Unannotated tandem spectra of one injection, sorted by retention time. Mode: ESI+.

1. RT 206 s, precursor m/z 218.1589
Ion m/z, abundance
101.062, 9
103.051, 3
105.039, 6
106.038, 3
107.053, 3
108.083, 4
111.044, 15
121.097, 4
129.055, 29
130.057, 9
142.028, 3
145.101, 3
155.109, 4
159.122, 3
165.087, 2
173.087, 3
178.996, 3
183.102, 17
184.107, 5
188.069, 3
189.108, 3
197.009, 3
199.128, 3
201.112, 100
202.115, 22
202.152, 3
203.119, 4

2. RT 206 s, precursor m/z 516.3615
Ion m/z, abundance
102.069, 21
111.075, 23
114.056, 22
133.086, 58
176.106, 21
177.113, 52
185.127, 19
209.106, 19
221.139, 100
230.136, 22
239.152, 20
243.151, 46
265.171, 19
281.073, 19
287.179, 21
308.266, 22
309.191, 26
309.689, 20
331.213, 31
341.727, 20
365.226, 20
397.245, 27
433.218, 20
450.306, 21
462.753, 22
494.301, 49
499.188, 24
514.256, 23

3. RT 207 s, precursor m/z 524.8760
Ion m/z, abundance
124.080, 25
133.086, 34
177.113, 35
180.078, 23
181.048, 33
205.083, 22
236.138, 25
254.141, 34
265.171, 27
277.148, 22
317.704, 22
318.211, 22
320.179, 30
365.136, 24
365.209, 22
375.724, 22
404.745, 22
451.315, 22
458.218, 22
480.801, 23
483.275, 23
483.778, 22
503.310, 24
505.829, 22
516.312, 100
516.813, 38
523.181, 31
523.250, 25

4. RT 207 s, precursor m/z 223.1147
Ion m/z, abundance
105.033, 100
105.068, 42
107.049, 58
107.085, 50
109.030, 65
109.062, 44
111.079, 44
118.047, 50
123.082, 50
145.067, 58
152.067, 52
155.064, 46
159.019, 44
173.085, 58
177.089, 48
179.098, 44
180.086, 50
185.059, 56
185.116, 50
189.095, 60
191.052, 58
191.093, 52
197.054, 46
201.102, 94
203.078, 63
207.137, 44
209.006, 63
221.118, 56

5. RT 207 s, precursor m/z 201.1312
Ion m/z, abundance
97.065, 10
101.060, 88
107.084, 11
109.102, 10
111.044, 100
111.113, 10
112.047, 22
121.101, 20
129.054, 51
130.050, 18
137.098, 10
138.959, 13
139.111, 35
141.022, 12
146.106, 11
147.061, 10
149.095, 10
153.063, 10
160.986, 12
169.041, 12
181.088, 13
183.102, 14
183.143, 10
185.119, 41

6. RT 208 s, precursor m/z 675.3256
Ion m/z, abundance
98.029, 8
105.035, 13
138.124, 8
151.039, 100
152.044, 13
169.049, 23
181.050, 22
199.055, 11
203.108, 11
247.087, 10
287.108, 10
294.802, 11
295.080, 15
313.092, 49
314.093, 20
327.160, 18
328.165, 17
337.102, 25
343.104, 9
365.137, 37
366.134, 9
373.172, 8
373.215, 8
385.717, 9
454.185, 11
493.680, 9
523.152, 9
606.876, 8

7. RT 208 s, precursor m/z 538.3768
Ion m/z, abundance
105.073, 28
133.085, 31
143.103, 22
155.100, 20
177.112, 45
199.127, 68
201.108, 25
221.141, 100
230.146, 24
243.150, 66
267.180, 25
310.193, 36
321.115, 22
332.154, 20
334.150, 26
337.107, 96
337.188, 21
338.106, 50
353.213, 24
442.267, 24
485.296, 25
494.809, 21
509.998, 39
516.306, 27
535.292, 26
535.813, 29
536.290, 31
536.586, 22

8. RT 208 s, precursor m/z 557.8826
Ion m/z, abundance
89.059, 14
117.089, 12
133.084, 20
259.116, 13
342.161, 14
356.122, 12
393.213, 18
406.210, 12
409.212, 13
433.163, 13
456.691, 13
457.239, 13
459.146, 18
501.343, 13
513.784, 12
516.316, 13
519.234, 15
546.838, 29
547.845, 27
548.341, 20
549.316, 37
549.619, 15
549.822, 15
550.332, 16
555.352, 72
555.856, 100
556.226, 19
556.356, 31

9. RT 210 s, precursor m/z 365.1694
Ion m/z, abundance
75.900, 30
107.084, 51
135.084, 27
141.072, 32
141.100, 29
153.085, 34
179.103, 29
195.105, 57
225.097, 31
239.074, 35
240.158, 36
242.097, 29
243.095, 32
243.125, 32
247.231, 29
256.088, 39
257.177, 30
273.170, 35
277.095, 32
288.192, 32
307.164, 32
313.219, 29
315.188, 29
316.026, 30
330.211, 34
350.163, 29
363.124, 29
363.175, 100

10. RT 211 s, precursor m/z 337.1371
Ion m/z, abundance
95.089, 24
109.060, 18
119.081, 19
165.088, 22
167.103, 20
170.022, 19
197.127, 18
208.090, 22
211.104, 19
217.123, 19
223.097, 14
223.150, 21
228.114, 19
244.090, 18
247.094, 19
251.092, 20
259.168, 21
265.104, 19
274.170, 21
287.083, 18
299.078, 22
310.056, 19
316.200, 18
335.130, 17
335.144, 13
335.186, 100

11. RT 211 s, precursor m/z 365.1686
Ion m/z, abundance
105.038, 85
109.063, 56
120.077, 59
123.081, 64
135.077, 49
139.037, 56
155.045, 69
159.084, 69
163.079, 56
167.067, 54
173.140, 54
181.086, 56
203.135, 56
206.130, 62
228.120, 51
243.112, 51
265.098, 59
276.976, 59
277.135, 62
286.110, 51
293.210, 56
309.157, 59
309.210, 54
317.095, 56
342.077, 59
347.137, 54
347.217, 56
363.182, 100

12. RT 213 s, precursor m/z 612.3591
Ion m/z, abundance
107.048, 41
115.038, 15
133.050, 21
145.052, 10
150.076, 14
189.126, 11
259.082, 7
267.158, 8
283.171, 100
284.169, 22
285.141, 7
295.100, 24
301.176, 11
307.169, 38
325.176, 6
339.126, 7
349.180, 10
361.182, 10
366.226, 8
367.180, 8
373.182, 8
379.193, 10
380.193, 8
382.767, 7
463.247, 10
464.240, 7
502.293, 8
590.679, 7

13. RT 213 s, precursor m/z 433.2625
Ion m/z, abundance
107.048, 57
115.041, 9
131.049, 48
145.062, 12
147.083, 11
157.063, 10
173.093, 14
183.079, 13
185.058, 11
185.090, 9
187.111, 27
189.122, 10
203.076, 10
211.110, 8
213.125, 13
226.103, 8
239.092, 11
293.208, 9
295.169, 9
307.168, 100
308.172, 16
309.167, 13
343.173, 12
349.176, 23
350.178, 13
361.180, 33
362.184, 13
379.187, 9

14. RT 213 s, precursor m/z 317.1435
Ion m/z, abundance
90.949, 7
91.048, 6
98.976, 10
105.034, 30
107.047, 12
137.093, 7
138.973, 6
149.060, 100
171.951, 6
184.008, 6
185.043, 7
221.144, 6
225.081, 6
226.222, 6
231.014, 10
247.133, 8
249.145, 6
251.090, 12
255.226, 6
283.173, 12
283.201, 7
297.165, 11
298.205, 6
299.150, 13
299.192, 6
301.162, 7
304.108, 6
315.062, 6

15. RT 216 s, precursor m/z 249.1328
Ion m/z, abundance
99.087, 56
109.098, 53
113.056, 47
122.990, 44
135.079, 51
146.994, 56
151.079, 63
168.019, 49
169.121, 53
187.147, 100
189.119, 58
191.110, 51
199.085, 58
201.080, 53
203.146, 53
211.062, 72
215.062, 63
219.084, 44
226.004, 49
231.012, 53
233.067, 35
234.199, 53
238.057, 44
239.059, 51
241.086, 58

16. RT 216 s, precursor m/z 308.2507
Ion m/z, abundance
103.059, 37
105.069, 36
117.068, 36
122.060, 100
122.105, 39
123.010, 39
123.067, 97
127.117, 53
129.068, 61
135.982, 36
136.077, 90
152.086, 46
155.107, 46
190.120, 44
192.139, 37
193.066, 37
193.132, 39
199.147, 39
202.093, 42
206.158, 56
209.149, 41
249.045, 36
251.189, 41
290.210, 47
291.136, 39
293.212, 58
297.159, 44
306.116, 37

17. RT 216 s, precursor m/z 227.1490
Ion m/z, abundance
95.084, 21
105.035, 21
105.071, 10
109.069, 10
113.090, 9
119.085, 16
121.100, 22
125.058, 13
129.067, 10
130.079, 19
132.083, 10
135.116, 45
144.094, 9
145.051, 9
145.101, 15
149.060, 22
151.110, 9
155.077, 13
163.111, 100
164.115, 14
181.120, 48
184.121, 12
186.115, 9
191.143, 9
209.117, 92
209.155, 18
210.122, 10
213.122, 10

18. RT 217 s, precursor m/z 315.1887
Ion m/z, abundance
105.033, 26
105.071, 8
106.035, 7
107.050, 83
108.054, 7
118.044, 5
121.066, 6
133.065, 61
148.980, 5
149.059, 100
150.061, 17
177.094, 6
184.146, 7
185.094, 5
191.103, 8
192.111, 5
198.133, 6
215.088, 5
218.100, 6
244.124, 5
251.107, 5
252.101, 5
265.180, 5
279.155, 7
295.188, 6
296.117, 5
297.170, 5
304.116, 6

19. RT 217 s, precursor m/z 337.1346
Ion m/z, abundance
91.055, 32
107.042, 27
126.101, 27
136.149, 29
165.063, 31
169.973, 33
179.127, 40
181.088, 27
185.037, 29
185.121, 28
193.088, 28
207.104, 43
207.138, 27
212.162, 31
217.111, 31
235.110, 31
237.153, 28
247.128, 28
257.152, 27
269.048, 32
281.124, 35
283.108, 27
293.193, 28
294.177, 27
319.155, 29
328.198, 29
335.180, 100
335.218, 45

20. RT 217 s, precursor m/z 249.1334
Ion m/z, abundance
111.042, 79
113.054, 62
119.081, 59
121.101, 91
131.066, 59
148.045, 71
153.078, 56
155.005, 79
157.117, 68
157.988, 62
161.089, 56
161.114, 82
166.068, 91
169.046, 59
171.936, 71
173.064, 68
173.085, 65
175.065, 56
178.096, 59
184.084, 68
197.012, 65
200.114, 76
205.157, 88
207.027, 59
207.113, 76
212.136, 59
227.115, 100
247.130, 65

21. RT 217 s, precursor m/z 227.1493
Ion m/z, abundance
93.069, 7
99.048, 7
105.033, 8
107.087, 10
116.055, 7
129.025, 6
129.091, 7
133.100, 6
133.975, 7
135.116, 72
136.121, 10
139.079, 6
139.105, 6
145.061, 7
145.102, 20
149.060, 13
151.112, 9
152.061, 6
163.111, 100
164.117, 14
181.120, 43
186.050, 7
191.148, 6
194.059, 7
209.117, 60
210.117, 13
211.101, 8
211.126, 17

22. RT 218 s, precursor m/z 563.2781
Ion m/z, abundance
123.112, 9
133.097, 10
194.120, 9
211.098, 10
211.121, 11
245.047, 9
249.111, 41
249.151, 23
250.103, 10
265.071, 10
335.185, 20
337.105, 100
337.199, 10
338.107, 44
340.225, 9
360.145, 9
365.136, 11
365.192, 10
369.185, 9
407.265, 10
452.261, 10
452.684, 11
470.186, 11
489.185, 9
522.801, 10
557.088, 10
557.773, 9
560.618, 12

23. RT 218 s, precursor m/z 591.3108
Ion m/z, abundance
123.039, 9
202.099, 8
209.083, 9
221.152, 10
223.093, 8
231.099, 8
240.102, 8
249.110, 14
251.085, 9
297.138, 8
317.846, 9
335.183, 8
336.032, 8
363.181, 12
364.174, 11
365.135, 100
366.143, 15
366.184, 12
375.234, 8
379.731, 8
415.156, 8
428.073, 8
451.915, 8
478.188, 8
502.240, 8
562.649, 8
588.840, 9
591.305, 14

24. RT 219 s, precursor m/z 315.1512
Ion m/z, abundance
96.999, 6
105.034, 24
107.047, 6
133.067, 7
143.077, 7
149.059, 100
150.064, 13
171.115, 6
176.082, 6
177.088, 6
181.104, 6
209.086, 6
215.161, 6
218.103, 7
225.144, 6
232.213, 6
233.147, 6
234.114, 6
235.131, 6
247.016, 7
255.106, 7
259.171, 7
260.177, 7
263.166, 10
278.152, 6
281.179, 7
287.086, 6
313.161, 11

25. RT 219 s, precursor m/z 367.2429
Ion m/z, abundance
109.067, 4
117.068, 4
135.082, 4
165.087, 6
173.129, 4
179.108, 4
183.101, 4
184.016, 4
187.137, 4
191.140, 4
196.061, 4
205.126, 4
208.098, 5
209.069, 4
217.158, 4
223.134, 4
241.138, 4
247.141, 4
259.059, 4
267.121, 4
272.123, 5
274.111, 5
283.165, 5
344.139, 4
349.166, 4
350.137, 4
365.136, 100
365.193, 22

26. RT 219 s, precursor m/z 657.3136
Ion m/z, abundance
97.063, 8
140.047, 13
149.058, 9
153.053, 17
157.065, 9
167.097, 8
177.086, 9
181.049, 100
182.054, 19
199.054, 14
201.065, 12
283.079, 13
309.846, 8
321.149, 15
325.193, 8
331.069, 8
340.164, 9
343.100, 27
344.101, 13
380.188, 7
401.157, 7
419.653, 8
444.112, 9
459.223, 13
475.045, 8
477.340, 8
494.420, 7
612.375, 8

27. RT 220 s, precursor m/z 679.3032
Ion m/z, abundance
118.072, 4
121.098, 7
130.068, 4
131.086, 5
143.084, 5
147.079, 5
153.073, 5
185.170, 4
213.087, 5
243.150, 5
263.123, 4
267.167, 8
283.168, 5
335.179, 6
337.102, 29
337.197, 6
338.106, 8
339.183, 6
353.172, 5
365.136, 100
366.139, 28
395.720, 4
512.303, 6
589.839, 5
642.172, 5
654.093, 5
676.426, 5
676.897, 6

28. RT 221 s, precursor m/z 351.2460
Ion m/z, abundance
103.075, 12
121.095, 13
165.137, 14
167.111, 14
167.144, 14
171.097, 12
180.065, 12
182.050, 13
183.099, 13
195.098, 12
197.110, 13
200.040, 15
207.103, 14
213.087, 21
213.110, 20
221.120, 13
223.935, 12
227.058, 13
244.093, 12
251.163, 13
257.120, 15
257.190, 17
310.098, 16
317.217, 19
333.203, 20
335.182, 24
346.141, 13
349.200, 100

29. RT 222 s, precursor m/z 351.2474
Ion m/z, abundance
95.089, 25
105.033, 24
107.046, 22
125.098, 23
133.095, 24
141.058, 22
158.053, 22
177.126, 24
179.108, 25
179.140, 26
181.088, 22
182.122, 25
192.111, 24
199.178, 24
244.124, 24
249.148, 24
263.093, 30
263.155, 26
264.182, 26
288.155, 28
291.160, 23
295.085, 27
297.059, 27
322.096, 24
333.202, 26
336.112, 24
349.159, 45
349.200, 100

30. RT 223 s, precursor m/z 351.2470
Ion m/z, abundance
97.022, 15
105.032, 18
109.029, 18
121.064, 16
143.001, 18
147.115, 16
148.071, 17
164.030, 20
178.999, 17
179.143, 15
185.110, 16
188.991, 17
189.111, 18
195.108, 19
209.117, 17
235.109, 17
255.104, 18
273.154, 18
278.046, 21
278.988, 16
286.696, 17
308.256, 17
309.143, 18
312.045, 18
318.122, 17
318.679, 16
349.164, 60
349.200, 100

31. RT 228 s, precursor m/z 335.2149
Ion m/z, abundance
124.084, 23
149.058, 73
149.085, 19
150.063, 100
161.059, 23
163.109, 21
163.140, 21
185.110, 22
191.093, 19
199.004, 19
207.135, 20
210.117, 24
213.148, 19
230.233, 21
239.089, 19
252.884, 20
254.877, 20
261.143, 26
261.220, 23
277.140, 27
291.058, 20
295.054, 23
308.064, 25
315.083, 20
318.179, 27
332.219, 23
333.089, 41
333.170, 38

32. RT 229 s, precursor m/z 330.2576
Ion m/z, abundance
105.033, 31
105.073, 14
107.086, 8
123.081, 9
125.054, 15
142.073, 8
145.048, 9
149.060, 100
150.063, 17
159.114, 8
160.983, 8
167.069, 9
175.031, 8
191.107, 8
207.095, 8
209.118, 47
210.118, 16
214.949, 9
241.092, 8
251.114, 9
266.092, 8
273.055, 9
277.177, 24
278.180, 8
295.191, 68
296.194, 9
311.206, 8
313.198, 12

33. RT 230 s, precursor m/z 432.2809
Ion m/z, abundance
108.080, 11
145.099, 10
155.074, 9
155.101, 11
191.104, 13
209.122, 14
227.124, 10
232.127, 10
240.103, 17
245.136, 10
255.075, 9
258.113, 15
286.108, 15
291.196, 39
292.199, 25
293.211, 38
304.118, 94
311.219, 16
335.103, 11
336.192, 10
379.284, 13
387.246, 10
395.241, 23
398.219, 10
414.230, 100
415.235, 12
416.235, 16
430.236, 11

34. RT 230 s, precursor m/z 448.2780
Ion m/z, abundance
95.046, 10
122.022, 12
125.056, 9
125.112, 9
165.089, 43
184.111, 10
185.008, 11
189.133, 9
247.103, 11
250.081, 10
251.159, 19
253.140, 9
255.091, 11
262.105, 9
283.175, 10
291.195, 100
292.199, 35
293.197, 16
295.188, 10
309.207, 27
312.322, 11
332.147, 10
362.132, 10
387.226, 10
393.247, 10
395.134, 13
412.214, 11
433.203, 13

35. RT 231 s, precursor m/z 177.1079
Ion m/z, abundance
105.034, 100
106.035, 13
111.044, 6
115.954, 6
123.043, 29
129.021, 16
130.025, 7
131.026, 9
133.106, 7
134.113, 6
135.110, 8
141.067, 7
147.034, 21
147.127, 7
161.989, 8
165.041, 13
170.049, 5
171.056, 9
175.078, 7
175.148, 10

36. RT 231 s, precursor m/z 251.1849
Ion m/z, abundance
105.032, 24
117.001, 22
123.040, 26
147.079, 24
161.089, 23
177.131, 20
191.107, 25
195.103, 20
207.130, 19
211.083, 22
213.096, 25
213.125, 24
215.022, 22
226.097, 23
229.100, 22
233.155, 35
243.112, 32
249.142, 100

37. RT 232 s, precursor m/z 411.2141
Ion m/z, abundance
95.085, 6
132.090, 5
145.101, 5
147.113, 5
213.117, 6
214.139, 5
217.084, 100
218.082, 14
223.075, 6
226.080, 6
235.084, 5
236.129, 5
250.138, 6
251.171, 5
261.211, 5
265.175, 7
291.099, 5
294.140, 5
295.680, 5
308.067, 5
312.118, 5
316.125, 5
317.204, 5
322.207, 5
357.117, 5
375.231, 7
377.209, 5
409.199, 7

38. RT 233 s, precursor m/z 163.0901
Ion m/z, abundance
84.927, 4
105.034, 100
106.038, 14
106.944, 5
107.078, 5
108.031, 4
111.013, 4
127.097, 5
133.104, 5
135.945, 4
141.051, 5
145.020, 4
147.062, 5
156.027, 6

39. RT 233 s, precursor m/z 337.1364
Ion m/z, abundance
115.061, 55
125.058, 48
130.068, 45
139.044, 55
167.102, 52
179.111, 48
180.067, 69
195.088, 48
203.072, 48
221.951, 48
235.000, 48
237.138, 48
239.088, 50
247.134, 48
253.015, 52
253.153, 50
256.272, 48
260.097, 50
275.161, 48
277.141, 64
300.203, 57
301.220, 60
311.048, 62
318.204, 50
319.120, 55
319.191, 50
335.143, 81
335.182, 100

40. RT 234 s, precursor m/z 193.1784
Ion m/z, abundance
105.033, 100
106.038, 6
108.089, 6
118.081, 6
123.043, 16
123.074, 6
133.017, 5
135.115, 17
137.101, 5
153.053, 6
167.059, 5
173.132, 6
175.144, 6
176.151, 6
177.092, 7
181.013, 8
185.083, 7

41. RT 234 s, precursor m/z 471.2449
Ion m/z, abundance
91.053, 4
105.069, 3
119.042, 4
119.086, 4
145.064, 4
147.042, 6
161.057, 6
163.074, 5
179.086, 5
181.822, 4
184.078, 4
193.113, 4
209.121, 4
221.135, 4
233.077, 8
235.072, 5
235.122, 4
249.131, 9
255.112, 6
261.109, 20
309.147, 100
310.151, 16
311.154, 6
338.043, 5
410.146, 4
455.257, 4
468.269, 4
469.182, 5

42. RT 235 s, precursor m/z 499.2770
Ion m/z, abundance
99.026, 4
123.039, 4
147.122, 3
159.099, 5
169.020, 4
209.083, 3
215.138, 4
225.076, 4
240.145, 4
257.082, 4
259.096, 4
261.108, 100
261.181, 4
262.112, 24
263.116, 7
269.153, 3
279.161, 4
329.142, 4
332.132, 4
337.109, 12
338.105, 7
378.674, 4
425.243, 3
434.216, 3
443.264, 4
483.264, 3
497.336, 3
499.271, 4

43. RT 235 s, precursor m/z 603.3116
Ion m/z, abundance
114.099, 8
137.023, 7
147.045, 8
181.056, 7
205.126, 8
224.099, 8
241.135, 8
245.144, 9
257.152, 9
259.094, 8
261.107, 12
305.129, 7
329.103, 7
331.100, 7
331.202, 8
343.122, 7
348.149, 7
361.145, 7
365.136, 100
365.184, 14
366.136, 23
390.119, 8
408.225, 7
427.661, 8
446.663, 7
492.291, 7
514.704, 8
534.725, 7

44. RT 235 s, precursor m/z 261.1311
Ion m/z, abundance
102.064, 63
105.071, 73
124.051, 63
128.067, 73
129.072, 70
141.088, 63
143.084, 67
149.094, 63
152.064, 63
153.066, 90
175.110, 77
184.118, 97
207.133, 73
215.237, 67
223.099, 80
235.058, 73
236.165, 73
239.080, 100
239.117, 80
243.190, 73
249.098, 73
259.097, 57

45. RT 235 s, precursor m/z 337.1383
Ion m/z, abundance
101.061, 10
106.040, 12
112.986, 11
123.081, 11
128.062, 12
137.058, 10
161.016, 13
167.108, 13
178.082, 13
213.171, 12
217.064, 12
223.132, 21
238.174, 10
249.179, 10
253.103, 12
257.152, 12
257.984, 10
277.088, 10
281.117, 10
305.216, 11
316.160, 13
319.020, 12
319.198, 10
321.171, 10
330.836, 11
335.141, 14
335.184, 100
335.226, 16

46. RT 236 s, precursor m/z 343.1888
Ion m/z, abundance
105.034, 65
122.033, 9
131.087, 12
148.987, 10
163.075, 100
163.109, 9
164.080, 22
167.100, 11
169.098, 10
181.051, 18
185.114, 9
207.101, 11
218.120, 9
219.179, 9
224.098, 10
224.131, 10
236.077, 9
241.132, 9
245.082, 12
273.193, 9
291.194, 12
303.187, 11
307.178, 9
309.204, 13
310.203, 11
310.234, 9
321.179, 11
327.226, 9

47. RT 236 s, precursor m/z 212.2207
Ion m/z, abundance
95.048, 14
99.044, 28
105.033, 73
111.045, 20
131.088, 20
135.117, 25
136.120, 14
144.998, 16
149.059, 100
149.101, 14
149.131, 25
150.066, 15
151.111, 28
153.053, 15
153.095, 17
155.143, 80
165.077, 14
169.111, 15
170.074, 14
177.090, 14
179.111, 15
192.092, 15
193.965, 14
195.137, 15
201.084, 15
204.105, 17
204.218, 14
207.983, 15

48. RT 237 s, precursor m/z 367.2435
Ion m/z, abundance
107.084, 3
111.080, 4
127.036, 3
131.086, 4
145.067, 3
149.099, 3
164.037, 4
168.111, 4
183.104, 4
195.099, 3
205.126, 4
207.064, 3
209.103, 6
212.130, 5
239.157, 4
249.148, 4
251.110, 4
260.138, 4
265.107, 4
267.157, 4
269.097, 3
277.212, 5
285.085, 5
323.199, 4
347.196, 5
360.194, 5
365.136, 100
365.229, 6

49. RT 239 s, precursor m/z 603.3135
Ion m/z, abundance
139.053, 6
141.077, 6
158.105, 6
167.077, 6
179.005, 5
223.031, 6
233.032, 5
246.151, 5
247.078, 6
253.087, 6
261.110, 34
262.113, 16
273.075, 5
312.094, 7
323.124, 6
363.209, 6
365.136, 100
366.140, 31
367.079, 8
367.139, 9
369.219, 7
378.190, 6
382.219, 6
391.137, 6
395.205, 5
483.166, 5
492.286, 8
592.706, 6

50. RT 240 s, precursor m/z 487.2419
Ion m/z, abundance
91.059, 5
103.055, 9
107.049, 10
115.054, 4
135.908, 8
142.877, 5
143.053, 4
143.088, 5
146.028, 9
149.057, 5
174.067, 4
177.055, 4
177.092, 6
178.064, 6
179.071, 5
191.070, 4
261.108, 8
280.065, 5
299.095, 6
307.216, 5
312.189, 4
325.143, 100
326.144, 19
341.889, 4
391.134, 6
447.174, 5
465.178, 6
487.245, 5

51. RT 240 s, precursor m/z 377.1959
Ion m/z, abundance
99.044, 6
105.033, 9
111.075, 6
125.058, 5
135.084, 7
178.996, 15
179.114, 6
183.095, 6
184.140, 7
208.009, 6
210.065, 6
217.085, 6
219.046, 6
219.132, 6
231.175, 6
237.040, 6
245.125, 6
258.100, 100
258.195, 6
277.077, 8
288.908, 6
295.084, 12
296.097, 6
313.103, 7
315.206, 6
374.657, 7
375.183, 6
375.214, 8

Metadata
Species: Homo sapiens
Instrument: maXis
Preparation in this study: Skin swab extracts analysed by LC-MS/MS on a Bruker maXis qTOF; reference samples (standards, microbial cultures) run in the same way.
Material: skin swab
Title: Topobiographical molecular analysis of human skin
